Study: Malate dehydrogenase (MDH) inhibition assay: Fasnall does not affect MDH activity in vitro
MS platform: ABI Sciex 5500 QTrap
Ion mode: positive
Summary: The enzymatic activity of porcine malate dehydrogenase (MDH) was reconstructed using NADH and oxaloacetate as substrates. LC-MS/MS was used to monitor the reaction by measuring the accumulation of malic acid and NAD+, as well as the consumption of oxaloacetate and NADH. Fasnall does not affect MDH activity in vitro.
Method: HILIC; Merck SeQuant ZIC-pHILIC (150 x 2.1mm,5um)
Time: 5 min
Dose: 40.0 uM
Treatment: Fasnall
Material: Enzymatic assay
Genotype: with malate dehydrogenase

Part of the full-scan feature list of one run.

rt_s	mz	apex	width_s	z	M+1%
214	86.096	2.3e3	10	-	-
233	69.070	8.8e2	10	-	-
247	69.070	9.9e2	9	-	-
264	69.070	2.5e3	6	-	-
266	86.096	3.9e3	11	-	-
281	69.070	9.9e2	9	-	-
415	122.027	1.2e7	39	-	-
418	76.039	1.8e4	75	-	-
444	90.055	8.4e4	94	-	-
633	60.080	4.1e3	100	-	-
